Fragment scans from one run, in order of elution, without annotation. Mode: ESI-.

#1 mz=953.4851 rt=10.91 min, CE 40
strong (>30%): 78.957 597.250
medium (5-30%): 861.479 553.257 270.966 196.037 569.250 297.281 288.977 627.200 239.169 582.516 494.324 894.455 119.984 163.880 467.113 152.994 372.011
weak (<5%): 72.093 398.966 162.847

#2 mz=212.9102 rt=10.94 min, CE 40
strong (>30%): 118.923
medium (5-30%): 212.911 192.990
weak (<5%): 164.996 116.994 68.994 173.002 144.990 112.984

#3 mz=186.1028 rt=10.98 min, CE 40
strong (>30%): 186.103
medium (5-30%): 170.072 115.919 99.924 145.076
weak (<5%): 92.994 116.994 127.888 166.992 101.922 97.930 142.897

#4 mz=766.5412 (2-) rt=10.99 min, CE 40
strong (>30%): 303.233 766.541 283.264
medium (5-30%): 706.568 480.308 256.237 255.233 140.010 196.036
weak (<5%): 982.807 673.336 713.748 869.051

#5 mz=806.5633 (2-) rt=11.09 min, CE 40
strong (>30%): 806.563
medium (5-30%): 328.237 298.283 327.232 297.279 746.567 329.241 283.244 284.244 115.919 281.246 767.063 255.233
weak (<5%): 651.553 391.648 140.010 685.185 495.333 189.488

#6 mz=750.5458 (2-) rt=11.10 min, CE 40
strong (>30%): 750.545 303.233 331.264
medium (5-30%): 464.312 140.011 305.248 194.946
weak (<5%): 196.037 115.920

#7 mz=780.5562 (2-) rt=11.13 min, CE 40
strong (>30%): 780.556 303.233 297.279
medium (5-30%): 140.009 494.325 283.265 196.037 255.234 730.578 575.122
weak (<5%): 720.538 687.588 116.927 152.439 244.997

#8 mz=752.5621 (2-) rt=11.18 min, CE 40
strong (>30%): 752.561 331.265
medium (5-30%): 438.296 420.291 140.011
weak (<5%): 1486.733 1247.869 328.272 1050.480 115.919

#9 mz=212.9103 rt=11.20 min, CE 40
strong (>30%): 118.923
medium (5-30%): 212.910 192.990
weak (<5%): 164.996 116.995 68.994 144.989 112.984 152.995 172.986

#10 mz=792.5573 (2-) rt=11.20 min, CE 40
strong (>30%): 792.556 329.249 283.264 732.585
medium (5-30%): 255.234 480.307 281.249 285.258 256.237 140.010 282.252
weak (<5%): 301.215 196.037 284.269 730.569 1016.079 697.125 269.247 421.131 1566.623 731.589 231.212

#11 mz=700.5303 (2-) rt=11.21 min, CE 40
strong (>30%): 281.248 700.531 255.233
medium (5-30%): 140.011 436.283
weak (<5%): 196.038 176.751 788.905 534.105 115.919 202.172 369.262

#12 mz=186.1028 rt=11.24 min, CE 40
strong (>30%): 186.103
medium (5-30%): 115.919 170.071 99.924
weak (<5%): 127.888 116.994 145.076 61.987 158.892 111.893 101.923 70.059 125.095 70.893 92.995

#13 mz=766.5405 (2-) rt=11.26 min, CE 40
strong (>30%): 303.232 766.542 283.264
medium (5-30%): 480.310 706.570 140.011 115.919 196.036 390.737 255.233 256.238 259.245 718.272 423.980 638.975 267.135 202.462
weak (<5%): 110.898 219.125

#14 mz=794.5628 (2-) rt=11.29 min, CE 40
strong (>30%): 794.564 330.253
medium (5-30%): 329.249 284.268 331.256 283.264 285.268 140.010
weak (<5%): 286.262 481.317 482.318 480.303 333.283 281.248 205.326 178.601 532.776 442.420 478.058 137.187 590.514 113.842

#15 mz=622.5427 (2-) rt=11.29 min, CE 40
strong (>30%): 576.539 322.312
medium (5-30%): 897.727 1067.157 244.366 915.384 1012.943 274.549 559.180 121.199 106.896 176.658 94.267

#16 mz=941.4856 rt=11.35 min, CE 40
strong (>30%): 78.957 583.234
medium (5-30%): 849.483 539.247 196.037 270.967 283.263 555.240 629.221 155.901 537.229 480.312 481.315 252.956 678.209
weak (<5%): 371.237 821.773 562.327 514.692 182.020 262.977

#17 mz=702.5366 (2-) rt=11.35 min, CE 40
strong (>30%): 702.537 282.252 281.248 255.233
medium (5-30%): 256.237 283.255 257.239 867.580
weak (<5%): 277.854 140.011 112.146 451.920 105.808 300.705 116.305 141.893 110.173 136.748

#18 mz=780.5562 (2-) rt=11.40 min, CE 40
strong (>30%): 303.232 780.557 297.279
medium (5-30%): 494.321 196.037 898.531 259.242 1245.821 410.483 140.010 152.808

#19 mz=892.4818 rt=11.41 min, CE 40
strong (>30%): 78.958 892.488 283.264 196.894 179.891
medium (5-30%): 832.447 546.229 99.924 874.464 115.919 786.820 241.976 180.899 608.742 141.960

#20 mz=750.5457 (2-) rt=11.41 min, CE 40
strong (>30%): 303.233 750.546
medium (5-30%): 464.313 196.038 446.303
weak (<5%): 1323.168 259.245 1085.097 140.010 267.272 1385.368 651.443 327.917 425.401 158.583 115.918 176.012

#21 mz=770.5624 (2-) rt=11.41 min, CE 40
strong (>30%): 770.562 306.251 305.248
medium (5-30%): 307.254 283.265 284.267 285.270
weak (<5%): 279.234 140.010 989.150 601.804 198.682 258.154 219.407 254.146 147.696 129.827

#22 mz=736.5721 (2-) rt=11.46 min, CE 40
strong (>30%): 736.573 124.006
medium (5-30%): 125.961 122.998 206.049
weak (<5%): 190.053 136.006 115.919 1107.542 174.784 226.621 244.061 151.973 250.749

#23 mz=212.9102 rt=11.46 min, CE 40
strong (>30%): 118.923
medium (5-30%): 212.910 192.990 68.994
weak (<5%): 116.994 112.984 144.989 173.001 164.996

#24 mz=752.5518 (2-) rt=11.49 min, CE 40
strong (>30%): 752.554 304.236 303.233
medium (5-30%): 305.238 465.314 331.264 466.321
weak (<5%): 115.919 140.011 692.310 1066.462 768.848 267.269 351.818 636.616 460.394 513.239 439.657 638.610 164.181 126.410 175.605

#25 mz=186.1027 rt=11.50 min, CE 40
strong (>30%): 186.103
medium (5-30%): 170.071 115.919 99.924 145.076
weak (<5%): 142.897 116.995 127.888 70.061 158.892 97.930 101.923 75.050

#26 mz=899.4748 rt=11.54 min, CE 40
strong (>30%): 78.957 567.238
medium (5-30%): 807.465 539.244 523.251 521.225 139.906 464.318 187.891 155.902 300.313 561.580 325.007 603.218 475.581 417.459 100.882 66.984
weak (<5%): 65.956

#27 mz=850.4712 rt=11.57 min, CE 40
strong (>30%): 78.957 850.465 196.895 99.924 179.891
medium (5-30%): 530.233 832.460 141.959 267.268 180.899 327.233 255.234 790.420 790.552 115.919 487.192 827.068 842.076 442.782 728.233 403.264 510.949

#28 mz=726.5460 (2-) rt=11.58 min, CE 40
strong (>30%): 281.248 726.547
medium (5-30%): 279.233
weak (<5%): 462.300 1156.068

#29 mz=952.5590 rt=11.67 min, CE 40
strong (>30%): 149.936 90.932 91.930 193.926 78.958 90.922 107.925
medium (5-30%): 846.535 192.928 562.295 109.940 371.129 271.168 115.985 137.013

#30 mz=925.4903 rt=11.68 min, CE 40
strong (>30%): 78.957 567.238
medium (5-30%): 833.484 523.247 539.249 139.906 521.232 187.892 170.888 835.506 352.991 469.799 178.918 293.843 304.944 180.897

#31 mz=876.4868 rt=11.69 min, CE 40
strong (>30%): 78.957 876.484 196.895 99.924 116.927
medium (5-30%): 179.891 115.919 858.481 816.442 267.269 141.959 530.238 728.085 761.179 500.369 289.363 544.180 270.770

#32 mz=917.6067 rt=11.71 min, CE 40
strong (>30%): 115.919 158.974
weak (<5%): 78.957

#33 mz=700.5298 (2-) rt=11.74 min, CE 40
strong (>30%): 281.248 700.532 255.233
medium (5-30%): 253.218 140.010 436.282
weak (<5%): 1227.480 196.039 231.040 201.652 1028.694 916.449 322.251 499.238 664.199

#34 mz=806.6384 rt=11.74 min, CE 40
strong (>30%): 78.957 255.233 746.605 283.264
medium (5-30%): 168.042 80.962 745.619 744.618
weak (<5%): 169.045 170.047

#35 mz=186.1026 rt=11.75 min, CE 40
strong (>30%): 186.103
medium (5-30%): 170.072
weak (<5%): 116.995 99.924 142.897 145.077 127.888 115.919 118.926 166.991 77.106

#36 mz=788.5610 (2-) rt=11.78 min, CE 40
strong (>30%): 788.560 327.233
medium (5-30%): 283.240 478.331 281.248 728.567 196.038 281.283
weak (<5%): 1311.359 701.506 460.325 407.480 163.016 126.026 140.010 642.052 425.801 113.780

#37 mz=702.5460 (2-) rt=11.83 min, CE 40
strong (>30%): 255.233 702.546 281.249
medium (5-30%): 464.315
weak (<5%): 140.011 1216.001 115.353 446.306 420.991 277.753 643.023 568.319 419.068 390.760 532.624

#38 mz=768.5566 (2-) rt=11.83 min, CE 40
strong (>30%): 305.248 768.556 283.264
medium (5-30%): 140.011
weak (<5%): 480.310 162.152 196.037 1398.913 978.372 1263.057 345.128 223.716 353.872

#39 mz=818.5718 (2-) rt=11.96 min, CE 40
strong (>30%): 818.573 327.234 311.295 758.595
medium (5-30%): 283.242 280.237 508.343 281.247 279.234 140.010
weak (<5%): 1192.353 299.906 339.663 495.368 236.735 541.586

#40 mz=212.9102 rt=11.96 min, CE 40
strong (>30%): 118.923
medium (5-30%): 212.910 192.991 68.994 116.994 164.995 112.984
weak (<5%): 173.001 144.990 152.995 193.007 172.985

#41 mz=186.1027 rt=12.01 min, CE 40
strong (>30%): 186.103
medium (5-30%): 170.071 115.919 99.924
weak (<5%): 116.995 145.076 127.888 166.992 92.994 142.897 158.892 111.893 125.096

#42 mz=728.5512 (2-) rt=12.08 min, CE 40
strong (>30%): 728.554 280.236 279.233 281.239
medium (5-30%): 465.317 140.010
weak (<5%): 196.037 464.315 466.318 203.613 211.403 354.797 861.782 121.514 103.557 482.460 207.863 455.973

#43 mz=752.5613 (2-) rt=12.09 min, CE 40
strong (>30%): 752.560 303.233
medium (5-30%): 466.331 279.232 307.265 448.318
weak (<5%): 140.010 1421.344 1067.804 764.438 1025.966 329.742 541.667 161.022 335.526 666.294 148.136 426.192 144.598 475.699 299.212 146.411

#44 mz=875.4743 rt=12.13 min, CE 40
strong (>30%): 78.957 567.240
medium (5-30%): 783.468 539.242 523.248 170.888 226.043 187.892 293.772 139.906 115.962

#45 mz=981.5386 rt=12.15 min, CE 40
strong (>30%): 149.935 91.930 90.932 193.926 90.922 107.925
medium (5-30%): 109.941 89.924 93.946 192.928 520.100 113.147 283.345

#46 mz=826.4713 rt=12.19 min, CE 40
strong (>30%): 826.471 78.958 196.894 766.427 179.892 99.924
medium (5-30%): 115.920 279.233 267.268 506.392 104.012

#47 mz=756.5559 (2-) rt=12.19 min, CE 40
strong (>30%): 279.233 756.555 297.280
medium (5-30%): 494.328
weak (<5%): 140.010 293.249

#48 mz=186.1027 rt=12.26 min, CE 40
strong (>30%): 186.103
medium (5-30%): 170.071 145.075
weak (<5%): 166.992 142.896 116.994 97.930 92.994 158.892 99.924 158.839 138.990

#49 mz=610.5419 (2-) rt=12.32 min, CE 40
strong (>30%): 564.537
medium (5-30%): 308.298 866.196 1201.693 831.734 123.014 211.296 331.253 110.627 322.677

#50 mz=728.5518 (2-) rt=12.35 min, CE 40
strong (>30%): 728.554 280.236 279.233
medium (5-30%): 281.239 465.316 140.010 1000.878
weak (<5%): 466.321 1061.000 1141.474 1201.968 442.794 165.691 442.882 438.861 215.029

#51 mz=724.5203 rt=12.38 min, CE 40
strong (>30%): 115.919
medium (5-30%): 158.975 116.927
weak (<5%): 710.949

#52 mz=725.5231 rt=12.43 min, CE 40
strong (>30%): 115.919
medium (5-30%): 116.920 158.975 116.927 159.975
weak (<5%): 441.055 645.047 305.023

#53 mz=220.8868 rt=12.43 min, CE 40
strong (>30%): 98.948
medium (5-30%): 154.992 116.994 180.990 200.997
weak (<5%): 137.001 192.989 104.994 177.035 152.994 161.002 152.046 106.932 92.995

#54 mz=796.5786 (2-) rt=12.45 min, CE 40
strong (>30%): 796.573 332.269 331.265 283.264
medium (5-30%): 333.272 284.267 140.010 285.270 168.042
weak (<5%): 925.674 579.718 196.038 382.276 302.793 248.940

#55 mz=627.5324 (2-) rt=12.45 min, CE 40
strong (>30%): 644.750 709.954 362.983 485.193 230.651 124.172 539.323 138.268 134.424 89.186

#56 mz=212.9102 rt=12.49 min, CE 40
strong (>30%): 118.923
medium (5-30%): 212.911 192.990 68.994 164.996 144.989
weak (<5%): 112.984 116.994 172.985 193.008 173.000

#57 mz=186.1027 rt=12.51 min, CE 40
strong (>30%): 186.103
medium (5-30%): 170.072 115.920 99.924 145.076
weak (<5%): 127.888 116.994 142.897 92.994 166.991 70.059 158.891 142.987 52.963

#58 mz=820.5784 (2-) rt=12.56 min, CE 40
strong (>30%): 820.581
medium (5-30%): 328.236 312.299 327.234 311.295 329.240 313.304 331.264 309.278 140.010 284.246 283.243 196.037
weak (<5%): 509.342 115.919 510.351 549.854 304.629 554.307 182.383 131.860

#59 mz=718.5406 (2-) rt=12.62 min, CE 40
strong (>30%): 255.233 718.542 283.264
weak (<5%): 140.010

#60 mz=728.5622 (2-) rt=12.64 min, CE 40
strong (>30%): 279.232 728.561
medium (5-30%): 466.332
weak (<5%): 280.236 448.317

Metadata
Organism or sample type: Mus musculus
Instrument: Thermo Q Exactive Plus Orbitrap
Preparation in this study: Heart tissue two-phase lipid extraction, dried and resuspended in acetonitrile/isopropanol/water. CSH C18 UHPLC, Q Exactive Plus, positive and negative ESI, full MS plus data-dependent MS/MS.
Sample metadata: genotype: Fgf21 floxed control (wild type); treatment: transverse aortic constriction; material: heart; time: 3 days post-surgery; method: negative ion mode, reversed phase C18
Study: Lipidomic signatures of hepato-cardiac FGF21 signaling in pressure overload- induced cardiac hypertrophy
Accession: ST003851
